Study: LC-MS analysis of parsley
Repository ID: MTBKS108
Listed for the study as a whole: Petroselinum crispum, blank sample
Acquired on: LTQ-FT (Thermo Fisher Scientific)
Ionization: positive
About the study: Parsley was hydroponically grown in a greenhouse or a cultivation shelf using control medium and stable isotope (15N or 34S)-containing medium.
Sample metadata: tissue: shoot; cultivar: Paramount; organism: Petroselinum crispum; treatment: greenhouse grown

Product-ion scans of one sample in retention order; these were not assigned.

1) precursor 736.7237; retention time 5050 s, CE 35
vs above 50% of base peak: [270.9986,590.6318,718.4385,719.3119]
s 20-50%: [492.2379,519.5166,532.4266,574.4478,663.5610,679.3309]

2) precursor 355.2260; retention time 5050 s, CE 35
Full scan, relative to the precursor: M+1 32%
vs above 50% of base peak: [149.0656,337.1776]
s 20-50%: [257.0749,313.1717]
m 5-20%: [190.9729,205.0420,266.9455,314.1830,326.2709,331.1674]

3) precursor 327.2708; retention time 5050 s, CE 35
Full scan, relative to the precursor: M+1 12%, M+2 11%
vs above 50% of base peak: [311.1348]
s 20-50%: [251.0386,252.8410]
m 5-20%: [144.9883,174.9843,176.8667,255.1737,282.7706,293.1054,297.2433]

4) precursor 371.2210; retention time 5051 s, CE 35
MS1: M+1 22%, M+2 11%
vs above 50% of base peak: [353.2604]
m 5-20%: [165.0070,205.0813,221.2506,231.1788,297.1646,311.3051,354.1560,355.0989,362.4460]

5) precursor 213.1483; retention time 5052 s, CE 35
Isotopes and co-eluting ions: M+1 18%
vs above 50% of base peak: [182.0870]
m 5-20%: [181.1129,196.1524]
w below 5%: [158.0363,168.1404,172.0360]

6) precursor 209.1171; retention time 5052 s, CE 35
vs above 50% of base peak: [194.0429]
s 20-50%: [167.9483]
m 5-20%: [177.0630,181.0240]
w below 5%: [191.0940]

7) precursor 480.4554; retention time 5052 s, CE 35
vs above 50% of base peak: [339.3341]
m 5-20%: [462.2737]
w below 5%: [463.1389]

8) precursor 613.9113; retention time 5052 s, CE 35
vs above 50% of base peak: [595.2816]
s 20-50%: [409.0624,423.4411,483.1445,539.4520,545.1105,546.3954,553.2847,581.2141,596.1665]

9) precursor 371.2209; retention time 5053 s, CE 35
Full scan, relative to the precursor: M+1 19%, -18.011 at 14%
vs above 50% of base peak: [353.1585]
m 5-20%: [164.9767,205.0712,221.2246,253.1565,255.1190,257.2399,297.2600,355.2362]
w below 5%: [327.1622]

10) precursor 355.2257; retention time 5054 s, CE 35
vs above 50% of base peak: [149.0647,257.2033,337.2667]
s 20-50%: [314.0815]
m 5-20%: [191.1034,267.0774,295.2356,299.1481,313.1511,326.7115]

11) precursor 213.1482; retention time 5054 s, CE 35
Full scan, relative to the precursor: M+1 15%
vs above 50% of base peak: [182.0205]
w below 5%: [168.0671,171.9348,186.0592,196.0040]

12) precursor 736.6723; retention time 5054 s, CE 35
vs above 50% of base peak: [718.4821]
s 20-50%: [271.3006,519.1694,663.4515,719.4294]
m 5-20%: [464.4158,487.1501,491.3144,550.1508,634.2626]

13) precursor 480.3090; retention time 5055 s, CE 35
vs above 50% of base peak: [339.3290]
m 5-20%: [462.3127]

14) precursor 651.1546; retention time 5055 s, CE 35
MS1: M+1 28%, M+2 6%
vs above 50% of base peak: [271.0650,519.0662]
m 5-20%: [509.3049,565.1047]
w below 5%: [403.1675,433.1435,475.0900,510.3090]

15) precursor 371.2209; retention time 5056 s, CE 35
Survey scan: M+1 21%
vs above 50% of base peak: [353.2713]
s 20-50%: [165.0005]
m 5-20%: [151.0812,205.1776,231.1146,255.2926,297.2540,335.3315,339.3164,355.1368]

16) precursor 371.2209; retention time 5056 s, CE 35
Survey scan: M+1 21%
vs above 50% of base peak: [355.4103]
s 20-50%: [119.0990,176.8980,204.8307,239.1458,273.0911,284.1782]
m 5-20%: [190.9900,270.9948,357.2470]

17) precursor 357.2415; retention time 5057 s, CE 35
vs above 50% of base peak: [339.2349]
s 20-50%: [151.0228,257.1854]
m 5-20%: [191.1012,204.9624]
w below 5%: [217.2469,229.1085,273.2335,283.0096,320.9895]

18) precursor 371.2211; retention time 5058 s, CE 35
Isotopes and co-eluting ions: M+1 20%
vs above 50% of base peak: [355.2510]
m 5-20%: [191.1378,255.1518,273.3106,284.3175,299.3481,327.2646,337.3836,357.0915,364.2675]

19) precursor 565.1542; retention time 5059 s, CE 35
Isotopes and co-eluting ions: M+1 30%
vs above 50% of base peak: [271.0561]
s 20-50%: [433.0790]
w below 5%: [403.1790,547.3940]

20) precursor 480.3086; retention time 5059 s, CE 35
vs above 50% of base peak: [339.2844]
m 5-20%: [462.2800]

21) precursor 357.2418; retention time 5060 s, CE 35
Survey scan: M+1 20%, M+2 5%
vs above 50% of base peak: [151.0929,339.2022]
s 20-50%: [257.1958]
m 5-20%: [191.0859,204.9977,219.2367,231.1689,255.1962]
w below 5%: [221.2393,273.1715]

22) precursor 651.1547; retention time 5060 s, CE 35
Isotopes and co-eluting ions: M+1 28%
vs above 50% of base peak: [271.0484,519.1686]
m 5-20%: [509.3622,565.1484]
w below 5%: [403.2519,433.0641,475.0665,510.5111,633.3331]

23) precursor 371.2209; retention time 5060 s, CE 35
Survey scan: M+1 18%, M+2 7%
vs above 50% of base peak: [355.3271]
s 20-50%: [337.2708]
m 5-20%: [272.8054,281.1789,283.2870,285.2585,299.2516,311.0734,354.3941,356.3625]

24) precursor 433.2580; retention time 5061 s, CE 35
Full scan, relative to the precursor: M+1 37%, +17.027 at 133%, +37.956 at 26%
vs above 50% of base peak: [251.1443,271.1563,415.1914]
s 20-50%: [215.1210,233.1017,269.0849]
m 5-20%: [254.2582,375.2037,389.2554,397.4318]

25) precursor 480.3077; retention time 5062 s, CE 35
vs above 50% of base peak: [339.4203]
m 5-20%: [462.2283]

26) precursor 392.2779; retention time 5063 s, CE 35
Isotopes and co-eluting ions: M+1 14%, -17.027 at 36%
vs above 50% of base peak: [149.1132,150.1097,356.6873,374.4536]
s 20-50%: [166.8441,231.1593,278.9948,329.0889,382.9424]
m 5-20%: [378.4453]

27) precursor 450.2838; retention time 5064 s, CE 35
vs above 50% of base peak: [432.7408]
s 20-50%: [269.1327]
m 5-20%: [251.2816,379.4236,406.4986,414.3223]
w below 5%: [146.8260,200.8737,390.1498,427.1409]

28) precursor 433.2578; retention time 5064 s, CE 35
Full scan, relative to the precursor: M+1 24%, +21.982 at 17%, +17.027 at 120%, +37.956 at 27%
vs above 50% of base peak: [271.0342]
s 20-50%: [251.1251,415.3246]
m 5-20%: [233.1462,269.0559,375.2344,387.3827,397.1312,405.1289,414.4402]

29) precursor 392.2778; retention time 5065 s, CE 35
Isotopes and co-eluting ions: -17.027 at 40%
vs above 50% of base peak: [148.8528]
s 20-50%: [150.0029,167.1321,279.1805,280.0390,357.3700,374.4358]
m 5-20%: [168.0871,175.0445,231.1779]

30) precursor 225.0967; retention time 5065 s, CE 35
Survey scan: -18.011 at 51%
vs above 50% of base peak: [206.9520]
s 20-50%: [183.9626,197.0043]
m 5-20%: [146.9500,165.1009,179.1840,182.9008,189.0416,208.0618,209.0454]

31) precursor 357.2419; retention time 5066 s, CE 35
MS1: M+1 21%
vs above 50% of base peak: [340.2787]
s 20-50%: [151.1127,152.0838,258.2412]
m 5-20%: [230.2089,257.0557,272.2253,330.1637,341.2645]
w below 5%: [175.9948]

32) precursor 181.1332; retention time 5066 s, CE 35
vs above 50% of base peak: [138.9711]
s 20-50%: [138.0067,162.9857]
m 5-20%: [110.9133,125.0704,134.9689,145.0994,153.0166]
w below 5%: [137.0238,165.0742]

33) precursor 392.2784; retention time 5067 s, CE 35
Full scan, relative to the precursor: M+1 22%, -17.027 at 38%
vs above 50% of base peak: [149.0536,150.0531,374.3796]
s 20-50%: [334.3748,356.2259,376.1787]
m 5-20%: [252.0712,280.0422,357.0145,378.2223]

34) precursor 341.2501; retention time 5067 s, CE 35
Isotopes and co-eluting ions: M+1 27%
vs above 50% of base peak: [323.2338]
m 5-20%: [243.1014,247.2782]
w below 5%: [120.9822,135.1243,149.0909,217.2084,245.1987,299.2908,305.3138]

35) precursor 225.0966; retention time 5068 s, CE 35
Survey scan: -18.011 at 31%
vs above 50% of base peak: [207.0344]
s 20-50%: [183.1879,183.8952]
m 5-20%: [146.9729,165.0657,179.1601,188.9827,208.0468,208.9830,210.1279]

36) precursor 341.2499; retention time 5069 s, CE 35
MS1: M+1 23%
vs above 50% of base peak: [323.1877]
m 5-20%: [243.2244,247.2935]
w below 5%: [121.0696,135.0474,149.0223,217.1010,231.1984,245.1236,305.1902]

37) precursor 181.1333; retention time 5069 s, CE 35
vs above 50% of base peak: [139.0284]
s 20-50%: [138.0039]
m 5-20%: [110.9640,124.9963,163.0166]
w below 5%: [135.0551,145.0447,148.9651,153.0441,164.9163]

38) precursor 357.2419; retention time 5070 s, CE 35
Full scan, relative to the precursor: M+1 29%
vs above 50% of base peak: [340.2720]
s 20-50%: [152.0590,258.1568]
m 5-20%: [151.0990,191.0330,257.2600,260.1947,284.2278,309.1144,322.2177]

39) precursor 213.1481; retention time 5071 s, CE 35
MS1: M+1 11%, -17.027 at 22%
vs above 50% of base peak: [181.0143]
w below 5%: [195.0571]

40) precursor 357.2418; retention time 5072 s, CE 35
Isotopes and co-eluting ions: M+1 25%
vs above 50% of base peak: [340.2658]
s 20-50%: [258.1191]
m 5-20%: [151.0367,152.0462,192.1379,255.9839,257.1614,276.0630,302.1832,341.1125]

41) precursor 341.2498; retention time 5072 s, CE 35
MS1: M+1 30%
vs above 50% of base peak: [323.2285]
m 5-20%: [243.1832,247.1866]
w below 5%: [121.0240,135.0532,149.1268,217.0404,231.1498,245.1454,305.1553]

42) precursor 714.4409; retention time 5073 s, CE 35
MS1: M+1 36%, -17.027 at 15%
vs above 50% of base peak: [517.3888]
s 20-50%: [601.5005,661.5333,696.3107]
m 5-20%: [307.0914,427.1794,499.4603,500.7887,678.5455,695.3141]

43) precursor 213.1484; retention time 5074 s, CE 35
vs above 50% of base peak: [181.0254]
w below 5%: [195.0555]

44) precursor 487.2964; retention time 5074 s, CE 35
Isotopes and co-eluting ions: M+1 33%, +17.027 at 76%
vs above 50% of base peak: [431.2659]
s 20-50%: [375.2037]
w below 5%: [323.2070,441.2379]

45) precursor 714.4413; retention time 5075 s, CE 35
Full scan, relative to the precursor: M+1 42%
vs above 50% of base peak: [517.3879]
s 20-50%: [499.2486,661.4321]
m 5-20%: [463.3378,549.3825,599.9564,601.5339,678.9866,695.6242,696.6533]

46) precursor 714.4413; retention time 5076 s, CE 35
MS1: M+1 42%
vs above 50% of base peak: [518.5940]
s 20-50%: [239.1665,353.2628,533.3677,543.7191,576.9251,627.1276,633.6788,680.4904,697.2809]

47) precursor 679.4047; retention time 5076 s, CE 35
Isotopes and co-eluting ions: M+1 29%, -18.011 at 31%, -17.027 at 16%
vs above 50% of base peak: [517.4213,661.1732]
m 5-20%: [271.1286,283.2063,375.4225,499.4591,529.2834,619.5169,643.4140,661.8510]

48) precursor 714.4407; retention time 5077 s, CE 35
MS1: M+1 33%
vs above 50% of base peak: [517.4051]
s 20-50%: [499.3895,661.3306,678.8207]
m 5-20%: [307.1192,311.2334,481.4730,516.7729,601.5403,620.7420]

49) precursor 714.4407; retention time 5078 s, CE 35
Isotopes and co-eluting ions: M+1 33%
vs above 50% of base peak: [500.2611,680.0225,697.0876]
s 20-50%: [281.7902,300.6826,389.3678,508.9614,533.4070,554.4802,698.0700]

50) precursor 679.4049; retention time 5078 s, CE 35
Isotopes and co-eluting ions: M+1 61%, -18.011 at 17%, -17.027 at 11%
vs above 50% of base peak: [661.3792]
s 20-50%: [516.9987,660.5422]
m 5-20%: [520.6249,535.3099,591.4296,607.3160,619.0606,621.4588,643.3721]

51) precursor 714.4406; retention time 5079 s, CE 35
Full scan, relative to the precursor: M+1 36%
vs above 50% of base peak: [662.4813,679.6681]
s 20-50%: [311.0285,517.7504,518.6238,585.3730,641.5005,669.2175,680.3892,696.9053]

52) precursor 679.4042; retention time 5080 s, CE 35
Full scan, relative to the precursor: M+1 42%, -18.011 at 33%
vs above 50% of base peak: [661.3379]
s 20-50%: [433.4896,517.2303,643.2919]
m 5-20%: [282.9839,425.4119,505.2363,518.9796,566.3123,625.3334]

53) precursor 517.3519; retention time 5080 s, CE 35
vs above 50% of base peak: [193.1181,211.1939,499.3694]
m 5-20%: [175.0349,215.1791,267.2418,307.1663,407.2619,425.3333,443.4247]

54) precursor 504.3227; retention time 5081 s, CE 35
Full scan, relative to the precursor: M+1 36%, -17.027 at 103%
vs above 50% of base peak: [487.2381]
m 5-20%: [251.0167,468.7838,469.4162]

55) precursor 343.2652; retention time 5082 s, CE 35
vs above 50% of base peak: [177.0484,245.1421]
s 20-50%: [325.1900]
m 5-20%: [149.0944,191.1313,207.1470,227.0821,243.2446,259.1608,287.1402]

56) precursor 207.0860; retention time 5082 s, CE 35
vs above 50% of base peak: [151.0288,189.0040]
s 20-50%: [89.0530,128.9308,132.9764,144.9975,147.0455]
m 5-20%: [109.0042,111.0194,176.0578]

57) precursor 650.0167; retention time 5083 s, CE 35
vs above 50% of base peak: [271.0997,631.3066]
s 20-50%: [443.1921,477.3041,535.4028,561.0374,575.2585,589.4831]
m 5-20%: [405.4374,517.2465]

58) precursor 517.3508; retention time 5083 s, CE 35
vs above 50% of base peak: [211.1510,499.3062]
s 20-50%: [193.1120,425.4332]
m 5-20%: [175.0206,215.2329,267.2793,307.1461,407.4168,481.4478]

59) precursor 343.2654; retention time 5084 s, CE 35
vs above 50% of base peak: [177.1092,245.1205]
s 20-50%: [325.2555]
m 5-20%: [149.0750,163.0494,191.1205,227.1809,243.1353,259.1894,287.2077]

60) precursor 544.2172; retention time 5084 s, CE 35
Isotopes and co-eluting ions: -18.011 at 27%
vs above 50% of base peak: [241.0630,301.1320]
s 20-50%: [191.1337,269.1765,525.2723,526.4249]
m 5-20%: [275.2256,508.3010,509.0490,527.2385]

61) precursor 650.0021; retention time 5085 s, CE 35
vs above 50% of base peak: [271.1265]
s 20-50%: [272.1900,325.2349,549.5623,561.4760,591.0349,603.3121,613.6425,631.3459,633.0368]

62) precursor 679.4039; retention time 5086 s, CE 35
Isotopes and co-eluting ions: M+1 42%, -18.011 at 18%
vs above 50% of base peak: [662.2462]
s 20-50%: [190.9509,463.0212,644.3999]
m 5-20%: [355.1226,383.2834,488.5330,500.5440,518.3311,627.7803]

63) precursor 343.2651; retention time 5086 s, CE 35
vs above 50% of base peak: [177.0161,245.0562]
s 20-50%: [325.2126]
m 5-20%: [149.0935,162.9531,207.1677,227.1957,243.2691,259.1834,287.2113]

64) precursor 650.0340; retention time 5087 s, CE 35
vs above 50% of base peak: [591.3513,593.2924,631.4299]
s 20-50%: [271.1689,387.1522,475.8267,589.1865,603.6415,605.2542,632.3586]

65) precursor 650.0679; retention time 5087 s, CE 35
vs above 50% of base peak: [489.1345,631.6357,632.4643]
s 20-50%: [272.0800,519.8495,561.4913,589.2818,593.2335,604.7478,606.5295]

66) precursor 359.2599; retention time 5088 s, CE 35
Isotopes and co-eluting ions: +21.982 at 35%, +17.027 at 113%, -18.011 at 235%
vs above 50% of base peak: [342.4148]
s 20-50%: [286.9814]
m 5-20%: [177.1771,202.9962,239.1079,250.8114,257.2887,271.2080,328.1675,345.7808]

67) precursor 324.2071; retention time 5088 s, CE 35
vs above 50% of base peak: [268.1190]
w below 5%: [212.1465]

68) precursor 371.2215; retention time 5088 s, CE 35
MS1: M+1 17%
vs above 50% of base peak: [353.3492]
m 5-20%: [133.1722,143.1435,151.0199,294.2330,297.3701,313.0894,325.3929,355.1772,362.1666]

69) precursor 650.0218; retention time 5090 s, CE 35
vs above 50% of base peak: [475.1809,631.3347]
s 20-50%: [270.9509,272.1050,295.1023,445.5406,535.5802,548.6280,614.5007,632.4387]

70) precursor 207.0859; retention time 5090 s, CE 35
vs above 50% of base peak: [151.0522,188.9824]
s 20-50%: [88.9734,128.8624,133.0786,145.0484,146.8549]
m 5-20%: [109.0632,176.1013,177.0753]

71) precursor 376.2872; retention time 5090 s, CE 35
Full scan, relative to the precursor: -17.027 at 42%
vs above 50% of base peak: [320.1776,358.2604]
s 20-50%: [193.0824,255.2305,282.0876,283.1171,340.2591,349.2135,359.0840]
m 5-20%: [316.3132]

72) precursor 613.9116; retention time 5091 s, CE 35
vs above 50% of base peak: [595.2886]
s 20-50%: [524.9766,553.1378,596.3658]
m 5-20%: [415.3203,421.2217,425.3799,521.4534,539.2452,546.5123]

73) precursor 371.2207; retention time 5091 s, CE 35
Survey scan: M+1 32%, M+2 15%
vs above 50% of base peak: [353.1241]
s 20-50%: [311.1377]
m 5-20%: [133.1479,165.1278,255.0107,296.8096,301.2365,303.1506,326.8332,354.9493]

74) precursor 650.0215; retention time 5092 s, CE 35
vs above 50% of base peak: [271.1175,631.1655]
s 20-50%: [272.1202,323.3223,474.9643,589.4017,632.2858]
m 5-20%: [360.9944,477.5411,590.7155]

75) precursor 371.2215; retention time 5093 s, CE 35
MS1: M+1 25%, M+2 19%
vs above 50% of base peak: [353.3539]
m 5-20%: [133.0544,165.0796,192.9733,255.0260,297.1389,325.3899,327.2238,355.0761]
w below 5%: [301.1344]

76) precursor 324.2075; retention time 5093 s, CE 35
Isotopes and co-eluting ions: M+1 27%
vs above 50% of base peak: [268.1173]
w below 5%: [212.1699]

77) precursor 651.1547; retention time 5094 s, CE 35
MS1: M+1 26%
vs above 50% of base peak: [271.0021,519.0310]
m 5-20%: [432.9601,564.9310]
w below 5%: [403.0898,475.2161,633.4304]

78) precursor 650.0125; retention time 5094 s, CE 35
vs above 50% of base peak: [631.3219]
s 20-50%: [271.0174,433.4594,475.2007,589.4995]
m 5-20%: [443.1641,476.2065,518.3398,603.0624,632.2234]

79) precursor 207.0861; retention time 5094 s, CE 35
vs above 50% of base peak: [151.0596,189.0472]
s 20-50%: [89.0248,128.8271,132.9698,144.9953,146.9395]
m 5-20%: [111.0067,176.1671,178.9686]

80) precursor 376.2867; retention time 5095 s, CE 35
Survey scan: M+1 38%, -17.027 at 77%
vs above 50% of base peak: [320.2421,358.1642,359.1120]
s 20-50%: [263.0879,282.1982,283.1188]
m 5-20%: [264.1700,276.1520,286.2579,347.8257]

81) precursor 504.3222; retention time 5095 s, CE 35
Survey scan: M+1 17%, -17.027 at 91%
vs above 50% of base peak: [487.1834]
m 5-20%: [469.1075,486.1806]
w below 5%: [207.0717,251.1303,468.4345]

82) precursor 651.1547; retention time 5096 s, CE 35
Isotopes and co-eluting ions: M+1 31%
vs above 50% of base peak: [271.1259,519.1448]
m 5-20%: [564.9564]
w below 5%: [432.9485,475.2219]

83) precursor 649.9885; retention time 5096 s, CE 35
vs above 50% of base peak: [271.1438,631.3300]
s 20-50%: [272.2238,341.2124,435.3321,476.0418,487.3571,508.5526,517.1650,632.4552]

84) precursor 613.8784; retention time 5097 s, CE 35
vs above 50% of base peak: [483.1828,595.4669]
s 20-50%: [467.2095,577.3945]
m 5-20%: [351.2196,365.0676,390.4049,425.2006,459.4304,567.2833]

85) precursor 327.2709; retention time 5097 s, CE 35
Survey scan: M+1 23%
vs above 50% of base peak: [311.2424]
s 20-50%: [252.9137]
m 5-20%: [175.0536,197.0954,215.0248,251.0437,255.1312,269.1854,283.1884,297.2887]

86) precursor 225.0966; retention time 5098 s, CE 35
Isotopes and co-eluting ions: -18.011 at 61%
vs above 50% of base peak: [206.9856]
s 20-50%: [183.2352,183.9998]
m 5-20%: [105.0472,146.9462,165.0502,189.0909,197.1176,208.0634,209.0185]

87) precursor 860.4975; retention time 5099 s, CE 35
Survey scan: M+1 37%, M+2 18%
vs above 50% of base peak: [501.4263]
s 20-50%: [645.4697]
m 5-20%: [367.0665,447.4543,477.5179,627.3084,663.1889,807.0688,842.1419,842.8209]

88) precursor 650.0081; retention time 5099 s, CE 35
vs above 50% of base peak: [271.1588,613.0578,631.5114]
s 20-50%: [313.3767,377.2125,459.3246,519.7547,549.5581,632.7162]
m 5-20%: [615.2458]

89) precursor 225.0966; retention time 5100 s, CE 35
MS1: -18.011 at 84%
vs above 50% of base peak: [207.0916]
s 20-50%: [183.0166,183.8494,189.1106]
m 5-20%: [147.0420,165.1045,169.0860,179.0191,197.0549,208.0821]

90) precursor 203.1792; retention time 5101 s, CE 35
vs above 50% of base peak: [147.1129]
s 20-50%: [94.9660,105.0254,118.9769,133.1154,161.0463,175.1257]
m 5-20%: [106.9866,108.9642,121.0071]

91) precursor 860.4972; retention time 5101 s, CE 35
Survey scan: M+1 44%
vs above 50% of base peak: [501.4293]
s 20-50%: [645.4411]
m 5-20%: [409.4600,609.4609,617.1992,663.5258,698.3874,786.6024,842.1888,843.4318]

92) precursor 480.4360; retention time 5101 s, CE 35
vs above 50% of base peak: [462.3643]
s 20-50%: [339.3650]
m 5-20%: [273.9883,281.1746,282.8863,362.4043,420.4183,423.5064,436.4240,452.1059]

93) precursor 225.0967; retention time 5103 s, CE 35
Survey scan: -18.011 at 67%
vs above 50% of base peak: [183.8857,207.1022]
s 20-50%: [183.0169]
m 5-20%: [104.9157,164.9768,179.2022,189.0335,196.9686,208.1033,209.0284]

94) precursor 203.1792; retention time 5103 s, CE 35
vs above 50% of base peak: [147.0921]
s 20-50%: [95.0077,104.9360,119.0770,133.0660,161.0323,175.0165]
m 5-20%: [106.9347,109.1039,121.0185]

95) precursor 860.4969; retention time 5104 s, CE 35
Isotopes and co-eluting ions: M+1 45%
vs above 50% of base peak: [501.3830]
s 20-50%: [645.4194]
m 5-20%: [519.4164,663.3527,807.3658,842.4665]
w below 5%: [409.4199,445.4811,531.3694,627.5209]

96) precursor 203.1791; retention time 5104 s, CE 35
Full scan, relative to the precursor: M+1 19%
vs above 50% of base peak: [147.0858]
s 20-50%: [95.0104,104.9267,119.0343,133.0100,161.0604,175.0486]
m 5-20%: [107.0024,108.9879,121.0950]

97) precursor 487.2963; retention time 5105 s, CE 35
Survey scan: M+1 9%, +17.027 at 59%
vs above 50% of base peak: [431.2032]
s 20-50%: [375.2543]
m 5-20%: [419.1902,469.3130]
w below 5%: [428.0788]

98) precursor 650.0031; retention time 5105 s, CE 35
vs above 50% of base peak: [271.0947,631.3417]
s 20-50%: [589.5337,590.5166]
m 5-20%: [558.7315,563.3354,575.3870,588.6076,613.2872,632.1610]

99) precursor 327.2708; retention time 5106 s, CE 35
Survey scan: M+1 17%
vs above 50% of base peak: [311.1323]
s 20-50%: [250.8014,252.8849]
m 5-20%: [237.1130,255.1716,269.2153,283.1381,297.2972]
w below 5%: [174.9378,181.0247]

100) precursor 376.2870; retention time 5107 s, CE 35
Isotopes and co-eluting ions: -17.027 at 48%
vs above 50% of base peak: [320.2879,358.2818]
s 20-50%: [228.0518,317.0781,341.2676,359.0118]
m 5-20%: [144.9548,285.1211,332.1675,345.2188]
